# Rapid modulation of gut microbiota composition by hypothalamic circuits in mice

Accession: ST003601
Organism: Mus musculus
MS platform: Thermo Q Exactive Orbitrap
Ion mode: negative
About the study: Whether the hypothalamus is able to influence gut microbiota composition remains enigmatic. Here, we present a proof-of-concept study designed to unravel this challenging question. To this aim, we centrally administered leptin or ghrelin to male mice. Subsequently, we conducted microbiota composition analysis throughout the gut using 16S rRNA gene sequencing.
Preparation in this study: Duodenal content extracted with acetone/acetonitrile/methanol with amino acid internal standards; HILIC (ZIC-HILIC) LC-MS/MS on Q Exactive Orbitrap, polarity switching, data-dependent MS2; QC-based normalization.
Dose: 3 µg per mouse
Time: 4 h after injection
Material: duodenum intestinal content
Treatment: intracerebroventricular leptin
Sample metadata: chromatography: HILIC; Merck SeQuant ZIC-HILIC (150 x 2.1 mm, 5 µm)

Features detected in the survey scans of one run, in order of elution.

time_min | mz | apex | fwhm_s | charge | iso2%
14.14 | 107.9951 | 6.6e4 | 51 | - | -
14.14 | 140.0365 | 6.0e4 | 55 | - | -
14.14 | 125.0257 | 5.4e4 | 70 | - | -
14.14 | 194.9249 | 4.5e4 | 64 | - | -
14.14 | 213.1248 | 4.5e4 | 19 | - | -
14.14 | 145.0154 | 4.4e4 | 42 | - | -
14.14 | 243.0624 | 4.0e4 | 67 | - | -
14.14 | 222.0270 | 3.3e4 | 45 | - | -
14.19 | 130.0885 | 4.3e5 | 23 | - | -
14.19 | 218.0787 | 4.3e5 | 13 | - | -
14.19 | 88.0412 | 1.8e5 | 13 | - | -
14.19 | 126.0321 | 1.1e5 | 336 | - | -
14.19 | 232.9446 | 6.5e4 | 51 | - | -
14.19 | 114.0573 | 6.1e4 | 13 | - | -
14.19 | 113.0257 | 6.0e4 | 186 | - | -
14.19 | 174.9477 | 3.4e4 | 35 | - | -
14.24 | 66.0097 | 1.2e5 | 64 | - | -
14.24 | 612.3740 | 8.0e4 | 13 | - | -
14.24 | 91.0217 | 5.8e4 | 61 | - | -
14.24 | 121.9453 | 5.4e4 | 29 | - | -
14.24 | 181.0376 | 5.2e4 | 67 | - | -
14.24 | 118.0240 | 5.0e4 | 48 | - | -
14.24 | 207.9191 | 4.6e4 | 45 | - | -
14.24 | 226.0653 | 4.4e4 | 93 | - | -
14.24 | 188.9338 | 3.9e4 | 26 | - | -
14.24 | 138.8613 | 2.8e4 | 23 | - | -
14.30 | 112.9385 | 3.6e5 | 13 | - | -
14.30 | 86.0000 | 2.7e5 | 61 | - | -
14.30 | 565.0481 | 1.6e5 | 16 | - | -
14.30 | 169.0516 | 1.1e5 | 54 | - | -
14.30 | 543.2885 | 8.9e4 | 13 | - | -
14.30 | 229.0059 | 8.3e4 | 74 | - | -
14.30 | 254.0153 | 8.3e4 | 32 | - | -
14.30 | 96.0099 | 7.8e4 | 58 | - | -
14.30 | 197.9637 | 7.1e4 | 42 | - | -
14.30 | 425.2157 | 5.3e4 | 19 | - | -
14.30 | 116.9085 | 4.3e4 | 26 | - | -
14.30 | 162.9410 | 4.3e4 | 23 | - | -
14.30 | 152.9970 | 3.7e4 | 61 | - | -
14.30 | 181.9387 | 3.5e4 | 29 | - | -
